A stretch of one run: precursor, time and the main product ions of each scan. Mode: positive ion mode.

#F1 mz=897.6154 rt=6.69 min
85.1000 ... 12
187.1287 ... 14
222.1375 ... 11
519.3043 ... 12
893.6527 ... 23
894.5280 ... 11
894.5934 ... 12
894.6819 ... 21
895.5962 ... 29
897.6155 ... 999

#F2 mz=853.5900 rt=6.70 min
89.0589 ... 18
215.1489 ... 9
739.4232 ... 9
849.6389 ... 19
850.5802 ... 8
850.6425 ... 11
851.5207 ... 10
851.5611 ... 18
851.9814 ... 7
853.5869 ... 999

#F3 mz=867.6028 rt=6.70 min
863.5065 ... 14
863.5690 ... 15
863.6688 ... 25
864.4798 ... 15
864.5480 ... 30
864.6527 ... 12
865.4725 ... 14
865.5728 ... 19
865.6144 ... 19
867.6021 ... 999

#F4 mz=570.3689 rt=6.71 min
85.0989 ... 47
89.0580 ... 209
133.0837 ... 152
177.1116 ... 93
221.1405 ... 41
371.2249 ... 86
553.4321 ... 149
567.3586 ... 120
567.8642 ... 45
570.3675 ... 999

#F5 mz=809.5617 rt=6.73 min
86.0939 ... 9
133.0864 ... 15
184.0730 ... 129
199.1300 ... 7
805.5150 ... 10
805.6076 ... 24
806.0302 ... 7
806.6143 ... 10
807.5359 ... 14
809.5609 ... 999

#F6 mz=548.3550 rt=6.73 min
89.0578 ... 103
133.0857 ... 102
177.1118 ... 67
199.1230 ... 26
221.1371 ... 41
503.3012 ... 26
545.4012 ... 759
545.8699 ... 74
546.4067 ... 350
548.3539 ... 999

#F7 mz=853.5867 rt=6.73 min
177.1114 ... 9
184.0719 ... 9
249.0408 ... 14
307.2702 ... 8
835.4819 ... 8
849.5358 ... 8
849.6437 ... 18
850.6399 ... 9
851.5065 ... 18
853.5873 ... 999

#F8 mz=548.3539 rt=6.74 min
85.0988 ... 32
89.0578 ... 169
99.1152 ... 25
102.0657 ... 24
133.0851 ... 133
177.1124 ... 103
545.4002 ... 678
545.8492 ... 64
546.4034 ... 276
548.3543 ... 999

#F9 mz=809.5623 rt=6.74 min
125.0014 ... 7
133.0810 ... 7
184.0728 ... 132
185.0781 ... 11
215.1316 ... 12
249.0454 ... 8
805.6092 ... 18
806.6144 ... 11
807.5519 ... 8
809.5611 ... 999

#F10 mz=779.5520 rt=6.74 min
133.0868 ... 16
475.2720 ... 17
775.5042 ... 25
775.5946 ... 29
775.9939 ... 36
776.4896 ... 32
776.9983 ... 20
777.4580 ... 20
777.5329 ... 26
779.5495 ... 999

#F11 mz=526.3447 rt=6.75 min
85.1003 ... 64
89.0585 ... 250
133.0875 ... 193
177.1126 ... 151
327.2015 ... 145
509.4077 ... 256
510.4102 ... 55
523.3298 ... 101
523.8354 ... 99
526.3395 ... 999

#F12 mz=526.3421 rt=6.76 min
85.0994 ... 78
89.0581 ... 233
133.0847 ... 185
177.1126 ... 68
183.2111 ... 45
327.2029 ... 73
509.4044 ... 279
523.3269 ... 137
523.8315 ... 91
526.3402 ... 999

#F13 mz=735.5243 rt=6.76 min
257.2250 ... 15
431.2479 ... 20
586.3344 ... 10
731.4717 ... 29
731.9682 ... 100
732.4676 ... 42
732.5682 ... 12
732.9627 ... 11
733.5063 ... 29
735.5244 ... 999

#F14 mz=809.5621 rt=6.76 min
124.9954 ... 8
184.0730 ... 126
538.8345 ... 6
805.5136 ... 7
805.6021 ... 14
806.4429 ... 7
806.6130 ... 10
806.9952 ... 6
807.5692 ... 10
809.5624 ... 999

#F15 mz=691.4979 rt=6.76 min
133.0859 ... 20
227.1311 ... 15
542.3135 ... 20
652.3763 ... 15
687.4383 ... 16
687.9412 ... 122
688.4437 ... 105
688.9449 ... 47
689.4628 ... 28
691.4970 ... 999

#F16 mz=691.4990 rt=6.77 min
89.0592 ... 17
387.2111 ... 16
542.3094 ... 14
673.3936 ... 16
687.4428 ... 19
687.9388 ... 120
688.4423 ... 98
688.9398 ... 36
689.4519 ... 28
691.4967 ... 999

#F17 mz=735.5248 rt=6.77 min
257.2248 ... 14
431.2413 ... 41
432.2422 ... 12
731.4562 ... 26
731.9664 ... 84
732.4808 ... 39
732.9741 ... 15
733.4807 ... 16
733.5104 ... 29
735.5246 ... 999

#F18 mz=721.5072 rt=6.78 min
133.0851 ... 7
177.1133 ... 7
184.0747 ... 7
205.0182 ... 6
271.2610 ... 6
703.4018 ... 5
718.5602 ... 13
719.4347 ... 10
719.4858 ... 15
721.5081 ... 999

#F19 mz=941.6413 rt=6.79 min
89.0587 ... 9
937.6085 ... 7
937.6866 ... 32
938.5392 ... 6
938.6895 ... 10
939.5503 ... 5
939.6274 ... 6
939.6889 ... 7
941.6407 ... 999

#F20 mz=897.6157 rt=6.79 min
249.0415 ... 5
893.6626 ... 18
894.5646 ... 6
894.6644 ... 16
895.5179 ... 6
895.5972 ... 14
895.6970 ... 6
897.6156 ... 999

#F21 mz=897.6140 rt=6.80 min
893.6670 ... 36
894.6557 ... 24
895.6050 ... 5
895.6644 ... 5
897.6152 ... 999

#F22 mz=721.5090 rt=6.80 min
133.0863 ... 7
184.0745 ... 6
283.2674 ... 6
315.2862 ... 5
717.9518 ... 5
718.4911 ... 9
718.5673 ... 6
719.4415 ... 11
719.4846 ... 8
721.5083 ... 999

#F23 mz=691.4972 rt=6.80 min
133.0866 ... 19
177.1143 ... 15
270.3133 ... 14
283.2640 ... 12
687.9429 ... 98
688.4423 ... 64
688.9403 ... 32
689.4312 ... 12
689.4842 ... 30
691.4968 ... 999

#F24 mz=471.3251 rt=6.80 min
85.0980 ... 81
89.0583 ... 108
133.0849 ... 64
177.1107 ... 84
188.1022 ... 48
249.0390 ... 41
337.0946 ... 53
363.2260 ... 43
469.2751 ... 55
471.3287 ... 999

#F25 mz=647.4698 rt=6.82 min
87.0413 ... 12
89.0577 ... 23
133.0859 ... 23
643.4162 ... 16
643.9120 ... 156
644.4188 ... 101
644.9142 ... 30
645.3565 ... 11
645.4548 ... 27
647.4700 ... 999

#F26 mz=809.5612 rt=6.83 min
89.0579 ... 7
184.0726 ... 70
185.0763 ... 8
805.5249 ... 7
805.6154 ... 10
806.6150 ... 12
807.5432 ... 8
807.6129 ... 6
809.5613 ... 999

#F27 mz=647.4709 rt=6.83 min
89.0594 ... 19
133.0810 ... 9
205.0160 ... 9
249.0429 ... 13
283.2611 ... 13
643.9171 ... 164
644.4171 ... 110
644.9176 ... 40
645.4498 ... 27
647.4697 ... 999

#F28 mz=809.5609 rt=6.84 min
184.0733 ... 52
805.5089 ... 6
805.6105 ... 18
806.6104 ... 14
807.5414 ... 8
809.5610 ... 999

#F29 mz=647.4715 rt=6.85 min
89.0583 ... 18
138.0326 ... 7
177.1108 ... 15
283.2635 ... 20
643.9161 ... 127
644.0250 ... 8
644.4146 ... 70
644.9171 ... 13
645.4518 ... 33
647.4701 ... 999

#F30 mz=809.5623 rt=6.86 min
184.0731 ... 63
185.0783 ... 5
805.6031 ... 15
806.6053 ... 8
807.5176 ... 8
809.5605 ... 999

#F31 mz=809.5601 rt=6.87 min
124.9999 ... 5
184.0726 ... 77
185.0731 ... 5
805.6042 ... 12
806.6085 ... 8
807.5450 ... 7
809.5609 ... 999

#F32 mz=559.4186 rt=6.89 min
85.0995 ... 15
133.0842 ... 13
177.1106 ... 18
283.2655 ... 35
293.0682 ... 9
555.8584 ... 58
556.3649 ... 121
556.8651 ... 25
557.4048 ... 17
559.4177 ... 999

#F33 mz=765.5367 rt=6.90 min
89.0574 ... 6
133.0854 ... 8
761.5790 ... 11
762.5864 ... 12
763.4448 ... 6
763.5122 ... 9
765.5338 ... 999

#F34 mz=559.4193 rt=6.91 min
89.0580 ... 32
133.0846 ... 38
177.1110 ... 27
249.0437 ... 22
283.2640 ... 32
555.8646 ... 65
556.3633 ... 118
556.8618 ... 39
557.3857 ... 19
559.4177 ... 999

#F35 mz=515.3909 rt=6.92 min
89.0569 ... 46
133.0861 ... 15
177.1112 ... 21
205.0117 ... 14
283.2550 ... 28
490.2938 ... 17
512.3360 ... 104
512.8353 ... 23
513.3733 ... 43
515.3911 ... 999

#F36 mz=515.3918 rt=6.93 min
89.0558 ... 32
133.0836 ... 36
177.1095 ... 19
205.0176 ... 21
249.0399 ... 25
283.2627 ... 19
512.3427 ... 43
512.8395 ... 41
513.3488 ... 24
515.3898 ... 999

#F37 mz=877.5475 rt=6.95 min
89.0564 ... 98
133.0853 ... 101
177.1106 ... 56
283.2651 ... 306
284.2689 ... 73
874.5380 ... 54
875.0600 ... 145
875.5668 ... 279
875.6317 ... 98
877.5449 ... 999

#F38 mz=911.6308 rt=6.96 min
89.0576 ... 15
395.3657 ... 10
893.4980 ... 12
894.0018 ... 15
907.6066 ... 17
907.6771 ... 19
908.5974 ... 14
908.6671 ... 11
909.6144 ... 12
911.6309 ... 999

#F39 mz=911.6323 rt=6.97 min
89.0579 ... 5
184.0684 ... 6
907.6016 ... 25
907.6855 ... 22
908.6038 ... 23
908.6911 ... 18
909.6113 ... 9
911.6308 ... 999

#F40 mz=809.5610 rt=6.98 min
89.0584 ... 11
133.0851 ... 10
184.0724 ... 56
283.2636 ... 76
284.2679 ... 14
805.6094 ... 16
806.6108 ... 11
807.5024 ... 9
807.5584 ... 8
809.5612 ... 999

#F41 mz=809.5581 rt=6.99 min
89.0569 ... 10
184.0733 ... 87
283.2629 ... 63
284.2677 ... 10
805.4632 ... 9
805.6060 ... 24
805.9569 ... 12
806.6114 ... 12
807.5432 ... 18
809.5615 ... 999

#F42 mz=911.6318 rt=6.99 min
184.0721 ... 5
907.5996 ... 38
907.6761 ... 17
908.6008 ... 26
908.6957 ... 10
909.4016 ... 6
909.6150 ... 14
911.6296 ... 999

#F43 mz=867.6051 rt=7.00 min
89.0583 ... 5
863.5163 ... 6
863.5785 ... 29
863.6553 ... 17
864.5779 ... 23
864.6511 ... 7
865.5671 ... 9
867.6039 ... 999

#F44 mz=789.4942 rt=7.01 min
133.0846 ... 54
184.0728 ... 222
283.2643 ... 474
284.2661 ... 65
753.4433 ... 118
754.4479 ... 77
787.0164 ... 189
787.5164 ... 242
787.6584 ... 48
789.4921 ... 999

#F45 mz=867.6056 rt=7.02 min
863.5749 ... 28
863.6463 ... 14
864.5752 ... 14
864.6611 ... 12
865.5725 ... 8
867.6038 ... 999

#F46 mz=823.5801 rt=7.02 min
133.0843 ... 10
184.0741 ... 23
805.4714 ... 7
819.5381 ... 19
819.6253 ... 12
820.5507 ... 14
820.6163 ... 10
821.5483 ... 17
823.5774 ... 999

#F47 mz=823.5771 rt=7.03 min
184.0720 ... 17
819.5418 ... 15
819.6277 ... 11
820.5447 ... 14
820.6257 ... 12
821.5415 ... 11
823.5770 ... 999

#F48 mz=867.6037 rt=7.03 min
249.0438 ... 6
750.4195 ... 6
863.5775 ... 37
863.6538 ... 17
864.5055 ... 6
864.5746 ... 24
864.6500 ... 9
865.5731 ... 13
867.6039 ... 999

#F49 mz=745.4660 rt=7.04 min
89.0574 ... 68
133.0884 ... 75
177.1111 ... 55
283.2638 ... 347
284.2683 ... 66
709.4149 ... 183
710.4245 ... 77
742.9825 ... 276
743.4895 ... 254
745.4649 ... 999

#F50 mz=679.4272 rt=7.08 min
89.0580 ... 50
133.0843 ... 66
160.0466 ... 38
283.2641 ... 311
284.2645 ... 48
676.4149 ... 56
676.9473 ... 128
677.4793 ... 635
677.9255 ... 48
679.4238 ... 999

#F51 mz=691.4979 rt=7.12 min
666.3860 ... 7
687.4597 ... 7
688.4102 ... 6
688.4698 ... 16
689.4123 ... 8
689.4715 ... 18
691.4977 ... 999

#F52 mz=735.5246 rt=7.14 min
89.0585 ... 5
133.0855 ... 6
309.2772 ... 8
731.4875 ... 28
732.4920 ... 40
732.5717 ... 5
733.4987 ... 19
735.5239 ... 999

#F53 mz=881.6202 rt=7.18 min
283.2616 ... 11
307.2638 ... 14
309.2773 ... 25
877.5485 ... 48
877.6635 ... 24
878.5574 ... 42
878.6948 ... 12
879.5411 ... 18
879.5878 ... 29
881.6194 ... 999

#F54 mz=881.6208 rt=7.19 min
283.2663 ... 10
309.2789 ... 24
851.4901 ... 11
877.5533 ... 36
877.6653 ... 17
878.5564 ... 15
878.6448 ... 10
879.5361 ... 13
879.5739 ... 14
881.6202 ... 999

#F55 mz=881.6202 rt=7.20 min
89.0568 ... 9
177.1121 ... 10
877.5574 ... 14
877.6592 ... 22
878.5518 ... 22
878.6697 ... 15
879.5006 ... 10
879.5494 ... 15
879.6031 ... 10
881.6188 ... 999

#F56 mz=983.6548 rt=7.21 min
283.2629 ... 41
284.2676 ... 31
309.2742 ... 10
943.5696 ... 9
944.5742 ... 11
979.6966 ... 22
980.6538 ... 15
980.6940 ... 10
981.6533 ... 12
983.6549 ... 999

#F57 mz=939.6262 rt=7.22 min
283.2643 ... 19
284.2678 ... 18
285.2740 ... 7
683.3809 ... 8
935.6754 ... 37
936.6221 ... 7
936.6838 ... 17
937.6089 ... 8
937.6461 ... 11
939.6262 ... 999

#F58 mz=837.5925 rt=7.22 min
184.0753 ... 14
249.0470 ... 8
309.2802 ... 13
833.5185 ... 16
833.6453 ... 9
834.0132 ... 8
834.5260 ... 17
834.6341 ... 8
835.5762 ... 19
837.5934 ... 999

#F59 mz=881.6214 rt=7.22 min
283.2665 ... 10
309.2782 ... 10
877.5414 ... 15
877.6629 ... 14
878.5419 ... 12
878.6810 ... 9
879.5065 ... 8
879.5551 ... 11
879.5946 ... 17
881.6195 ... 999

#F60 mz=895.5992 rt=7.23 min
283.2624 ... 23
284.2672 ... 13
639.3563 ... 5
891.5884 ... 6
891.6466 ... 20
892.5592 ... 18
892.6505 ... 18
893.0735 ... 6
893.5918 ... 10
895.5995 ... 999
